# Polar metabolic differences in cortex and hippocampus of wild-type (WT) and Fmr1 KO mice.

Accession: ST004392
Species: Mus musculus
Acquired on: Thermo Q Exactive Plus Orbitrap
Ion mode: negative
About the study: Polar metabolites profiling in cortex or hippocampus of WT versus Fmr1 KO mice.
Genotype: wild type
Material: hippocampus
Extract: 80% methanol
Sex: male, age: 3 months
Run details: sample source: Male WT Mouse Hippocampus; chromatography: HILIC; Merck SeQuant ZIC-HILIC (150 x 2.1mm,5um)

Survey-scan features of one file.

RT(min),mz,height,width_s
1.61,539.504,1.2e5,5
1.63,267.233,3.1e5,18
1.63,910.475,3.1e5,7
1.63,239.060,2.9e5,16
1.63,864.618,2.8e5,25
1.63,319.228,2.6e5,14
1.63,307.158,2.2e5,17
1.63,229.372,2.2e5,23
1.63,229.498,2.2e5,7
1.63,171.102,1.9e5,7
1.63,280.236,1.6e5,13
1.63,511.304,1.5e5,7
1.63,640.400,1.1e5,6
1.64,531.274,4.0e5,21
1.64,309.153,3.3e5,14
1.64,643.289,2.5e5,25
1.64,283.295,1.7e5,15
1.64,283.138,1.6e5,10
1.64,325.275,1.0e5,11
1.66,925.476,5.6e5,14
1.66,905.624,2.4e5,35
1.66,295.228,2.2e5,18
1.66,325.158,2.1e5,14
1.66,97.149,2.0e5,17
1.66,892.652,2.0e5,18
1.66,98.508,1.9e5,7
1.66,881.622,1.8e5,7
1.66,212.201,1.7e5,7
1.66,686.422,1.2e5,4
1.66,247.170,3.6e5,10
1.66,610.645,3.5e5,11
1.66,323.169,3.0e5,20
1.66,279.127,2.7e5,7
1.66,283.110,2.6e5,16
1.66,584.358,2.1e5,24
1.66,544.268,2.0e5,22
1.66,277.145,1.7e5,15
1.68,279.233,5.2e5,18
1.68,269.131,5.0e5,11
1.68,286.185,4.8e5,15
1.68,851.575,4.0e5,34
1.68,248.080,4.0e5,11
1.68,736.018,2.9e5,7
1.68,255.366,2.9e5,21
1.68,223.028,2.8e5,16
1.68,295.137,2.8e5,14
1.68,287.106,2.3e5,12
1.68,346.693,2.3e5,12
1.68,305.240,2.2e5,11
1.68,411.241,2.1e5,29
1.68,908.642,2.0e5,10
1.68,251.096,1.9e5,8
1.68,281.142,1.8e5,7
1.68,297.207,1.5e5,6
1.68,235.170,1.4e5,13
1.68,267.152,1.3e5,14
1.68,239.067,1.2e5,8
1.68,282.281,9.8e4,5
1.68,233.154,4.0e5,15
1.68,283.229,2.9e5,16
1.68,523.287,2.0e5,23
1.68,321.219,1.1e5,7
1.68,485.218,1.1e5,7
1.68,568.245,9.2e4,8
1.68,450.185,8.9e4,6
1.70,252.074,3.3e5,9
1.70,222.144,2.8e5,14
1.70,228.233,2.6e5,17
1.70,239.201,2.2e5,13
1.70,313.129,1.9e5,10
1.70,746.512,1.7e5,8
1.70,250.153,1.5e5,14
1.70,285.243,1.3e5,14
1.70,103.613,1.3e5,7
1.70,378.167,1.3e5,13
1.70,267.153,1.0e5,8
1.71,313.238,2.9e5,17
1.71,298.247,2.6e5,17
1.71,243.116,2.4e5,7
1.71,335.223,1.2e5,11
1.71,567.260,1.1e5,10
1.71,325.238,1.1e5,13
1.71,620.320,1.1e5,4
1.71,407.257,1.0e5,18
1.71,360.148,9.9e4,8
1.71,583.345,8.8e4,18
1.71,364.152,8.0e4,8
1.71,283.220,7.1e4,6
1.73,197.154,4.5e5,14
1.73,129.055,3.7e5,11
1.73,311.654,3.5e5,23
1.73,279.197,3.1e5,13
1.73,294.181,2.9e5,23
1.73,152.995,2.9e5,16
1.73,272.231,2.8e5,15
1.73,236.105,2.6e5,16
1.73,311.150,2.5e5,21
1.73,103.557,2.2e5,6
1.73,305.189,1.7e5,14
1.73,691.406,1.6e5,21
1.73,623.195,1.1e5,10
1.73,223.170,8.8e4,7
1.73,601.326,6.0e5,34
1.73,236.096,5.0e5,10
1.73,283.192,3.2e5,8
1.73,570.275,2.9e5,24
1.73,283.147,2.5e5,16
1.73,478.294,2.1e5,20
1.73,263.142,1.8e5,11
1.73,496.268,1.3e5,24
1.73,311.187,1.0e5,4
1.73,342.265,9.5e4,6
1.73,341.233,8.5e4,7
1.73,644.293,8.1e4,16
1.73,313.202,7.8e4,11
1.75,195.138,5.3e5,13
1.75,80.300,4.7e5,8
1.75,241.181,4.4e5,13
1.75,80.263,4.4e5,10
1.75,225.186,4.0e5,13
1.75,301.166,3.9e5,23
1.75,480.309,3.9e5,35
1.75,183.138,3.8e5,17
1.75,221.154,3.3e5,14
1.75,452.278,3.3e5,18
1.75,285.134,2.6e5,19
1.75,243.196,2.6e5,12
1.75,205.123,2.1e5,10
1.75,239.165,2.0e5,11
1.75,101.059,2.0e5,16
1.75,224.165,1.9e5,10
1.75,251.165,1.9e5,10
1.75,255.203,1.6e5,8
1.75,315.254,1.6e5,14
1.75,271.155,1.4e5,25
1.75,445.296,1.3e5,16
1.75,327.218,1.1e5,21
1.75,268.265,9.8e4,14
1.75,485.682,8.8e4,7
1.75,407.279,8.7e4,4
1.75,312.127,8.6e4,8
1.75,255.197,3.6e5,11
1.75,500.278,3.1e5,22
1.75,311.223,2.5e5,11
1.75,223.134,1.9e5,30
1.75,356.172,1.7e5,31
1.75,369.220,1.6e5,13
1.75,525.283,1.2e5,20
1.75,316.200,1.1e5,10
1.75,274.112,1.0e5,7
1.75,529.245,1.0e5,14
1.75,355.249,6.6e4,7
1.75,584.263,5.9e4,7
1.77,907.641,5.2e5,23
1.77,283.277,2.9e5,11
1.77,165.127,2.0e5,7
1.77,271.191,2.0e5,17
1.77,359.208,1.8e5,11
1.77,357.229,1.1e5,14
1.77,297.135,1.0e5,14
1.77,417.250,9.0e4,10
1.78,435.252,3.2e5,21
1.78,255.099,1.9e5,20
1.78,437.268,1.6e5,17
1.78,291.100,1.4e5,10
1.78,481.314,1.3e5,16
1.78,297.170,1.2e5,18
1.78,449.327,1.2e5,7
1.78,371.208,9.0e4,8
1.78,483.226,8.8e4,8
1.78,464.314,7.9e4,20
1.80,167.143,4.4e5,13
1.80,524.279,3.3e5,23
1.80,233.118,3.1e5,10
1.80,263.129,3.0e5,13
1.80,959.020,2.4e5,6
1.80,242.212,2.2e5,17
1.80,255.160,2.1e5,13
1.80,251.129,2.0e5,13
1.80,357.192,1.8e5,13
1.80,713.347,1.8e5,8
1.80,255.104,1.6e5,6
1.80,253.181,1.6e5,14
1.80,181.123,1.3e5,7
1.80,589.867,1.2e5,16
1.80,450.207,1.2e5,13
1.80,421.244,1.1e5,16
1.80,699.498,9.5e4,7
1.80,267.160,1.6e5,18
1.80,624.316,1.5e5,23
1.80,351.184,1.5e5,12
1.80,673.481,1.3e5,21
1.80,436.283,1.2e5,17
1.80,415.234,7.9e4,10
1.82,333.207,5.7e5,11
1.82,239.129,4.2e5,14
1.82,227.165,3.3e5,14
1.82,290.188,2.5e5,18
1.82,219.175,2.4e5,14
1.82,285.171,1.8e5,17
1.82,257.212,1.7e5,17
1.82,329.190,1.6e5,11
1.82,287.187,1.6e5,20
1.82,383.244,1.2e5,6
1.82,245.139,1.0e5,6
1.83,409.236,5.9e5,18
1.83,283.155,2.6e5,17
1.83,229.180,1.7e5,11
1.83,299.186,1.5e5,16
1.83,345.229,1.3e5,16
1.83,501.282,8.4e4,7
1.83,513.152,7.7e4,13
1.83,281.176,5.9e4,6
1.84,169.122,4.8e5,14
1.84,80.337,4.7e5,13
1.84,199.133,4.7e5,17
1.84,820.571,4.3e5,31
1.84,315.197,4.1e5,13
1.84,255.124,3.2e5,14
1.84,188.111,2.8e5,8
1.84,582.342,2.6e5,28
1.84,924.989,2.6e5,7
1.84,270.208,2.5e5,11
1.84,236.078,2.5e5,10
1.84,952.499,2.4e5,10
1.84,167.107,2.2e5,13
1.84,97.065,2.1e5,21
1.84,407.784,1.8e5,30
1.84,183.102,1.5e5,11
1.84,237.150,1.3e5,16
1.84,330.237,9.1e4,11
1.84,381.263,8.4e4,13
1.85,241.144,3.2e5,19
1.85,288.255,1.8e5,14
1.85,287.223,1.5e5,17
1.85,256.101,1.4e5,14
1.85,604.326,1.2e5,16
1.85,494.325,8.7e4,17
1.85,518.299,8.3e4,10
1.87,113.060,5.5e5,21
1.87,786.451,5.0e5,25
1.87,794.555,4.3e5,20
1.87,215.165,3.8e5,17
1.87,229.144,3.6e5,17
1.87,103.501,2.9e5,17
1.87,123.044,1.9e5,10
1.87,189.055,1.9e5,7
1.87,331.176,1.6e5,10
1.87,791.592,1.6e5,7
1.87,258.117,1.5e5,10
1.87,931.447,1.0e5,7
1.87,363.240,9.6e4,11
1.87,361.223,9.5e4,16
1.87,283.110,9.2e4,7
1.87,283.119,8.7e4,14
1.87,698.361,8.4e4,17
1.87,339.667,8.2e4,13
1.87,510.292,8.1e4,8
1.87,674.486,9.4e4,16
1.87,436.255,5.8e4,8
1.89,144.110,6.1e5,6
1.89,155.107,5.1e5,16
1.89,191.107,3.3e5,11
1.89,225.113,3.1e5,21
1.89,926.987,3.0e5,24
1.89,273.134,3.0e5,13
1.89,85.772,2.4e5,35
1.89,317.161,1.9e5,17
1.89,179.070,1.8e5,13
1.89,301.202,1.3e5,18
1.89,860.595,1.2e5,8
1.89,346.693,1.2e5,10
1.89,329.161,1.1e5,17
1.89,239.140,1.0e5,11
1.89,273.171,1.0e5,7
1.90,329.233,3.3e5,11
1.90,612.655,1.3e5,13
1.90,317.197,1.1e5,14
1.90,259.112,1.0e5,11
1.90,375.202,1.0e5,14
1.90,367.213,9.4e4,27
1.90,256.191,9.2e4,7
1.90,554.310,8.9e4,7
1.90,369.192,8.2e4,8
1.90,483.761,7.0e4,11
1.90,453.282,7.0e4,16
1.90,282.281,6.6e4,10
1.90,585.361,5.8e4,11
1.90,691.908,5.6e4,10
1.92,227.128,4.4e5,18
1.92,99.044,3.6e5,20
1.92,959.022,2.6e5,17
1.92,802.943,2.1e5,6
1.92,953.000,2.0e5,14
1.92,620.995,1.9e5,25
1.92,271.119,1.7e5,20
1.92,211.097,1.7e5,7
1.92,137.060,1.7e5,10
1.92,283.058,1.1e5,20
1.92,477.728,1.1e5,11
1.92,288.091,1.0e5,8
1.92,371.244,9.5e4,13
1.92,450.186,8.0e4,10
1.92,295.155,7.3e4,6
1.92,440.212,6.2e4,10
1.92,384.185,5.5e4,8
1.92,584.263,5.5e4,7
1.94,177.091,6.0e5,13
1.94,153.091,3.1e5,18
1.94,268.138,1.6e5,24
1.94,363.203,1.5e5,14
1.94,181.123,1.2e5,6
1.94,149.008,1.1e5,6
1.94,299.223,9.0e4,20
1.94,257.060,8.0e4,10
1.94,610.646,7.9e4,7
1.94,237.113,7.7e4,8
1.94,241.108,4.7e5,15
1.94,347.633,2.2e5,10
1.94,255.066,2.1e5,13
1.94,354.237,1.5e5,11
1.94,298.669,1.1e5,10
1.94,301.145,1.1e5,16
1.94,468.162,7.7e4,16
1.96,141.091,3.8e5,11
1.96,125.096,2.9e5,18
1.96,127.112,2.6e5,7
1.96,85.827,1.9e5,13
1.96,87.044,1.3e5,7
1.96,226.181,8.2e4,7
1.97,301.158,3.6e5,10
1.97,343.132,3.3e5,7
1.97,340.626,2.6e5,7
1.97,642.551,2.4e5,7
1.97,620.661,2.4e5,18
1.97,328.213,1.3e5,10
1.97,333.008,7.1e4,7
1.97,563.281,6.7e4,6
1.97,696.274,6.0e4,7
1.97,609.325,5.1e4,6
1.99,109.039,5.2e5,6
1.99,303.138,5.1e5,8
1.99,344.035,4.5e5,7
1.99,161.060,4.5e5,13
1.99,945.509,4.5e5,20
1.99,103.501,3.7e5,9
1.99,103.557,3.5e5,6
1.99,959.526,2.9e5,17
1.99,958.518,2.9e5,24
1.99,98.396,2.3e5,11
1.99,515.681,2.2e5,13
1.99,918.389,2.1e5,8
1.99,501.666,1.2e5,8
1.99,87.007,1.1e5,8
1.99,255.365,9.4e4,6
1.99,303.182,7.9e4,6
1.99,642.300,1.8e5,7
1.99,682.259,1.7e5,11
1.99,323.199,7.0e4,10
1.99,616.253,5.7e4,7
1.99,651.279,5.4e4,8
2.01,635.291,6.2e5,7
2.01,185.117,4.6e5,17
2.01,934.005,3.2e5,21
2.01,201.149,2.6e5,7
2.01,346.106,2.2e5,11
2.01,139.075,1.9e5,17
2.01,108.020,1.8e5,7
2.01,471.262,9.8e4,7
2.01,225.007,8.6e4,7
2.01,632.549,4.9e5,7
2.01,524.244,1.9e5,11
2.01,514.673,1.4e5,16
2.01,667.274,1.4e5,14
2.01,391.285,1.2e5,11
2.01,352.549,6.6e4,6
2.01,443.248,5.3e4,6
2.03,624.535,5.4e5,3
2.03,301.121,4.6e5,8
2.03,624.284,4.5e5,5
2.03,187.097,4.1e5,14
2.03,245.139,3.9e5,6
2.03,159.084,3.8e5,13
2.03,243.124,3.6e5,8
2.03,187.133,3.2e5,18
2.03,127.075,2.4e5,9
2.03,259.155,2.1e5,10
2.03,168.102,1.8e5,6
2.03,315.023,1.7e5,10
2.03,343.213,1.6e5,14
2.03,221.118,1.3e5,7
2.03,227.107,1.3e5,13
2.03,385.223,1.0e5,16
2.04,422.157,2.0e5,9
2.04,378.241,1.9e5,14
2.04,377.218,7.1e4,10
2.04,323.450,6.7e4,7
2.04,333.192,5.8e4,7
2.06,101.998,5.6e5,10
2.06,218.141,4.9e5,7
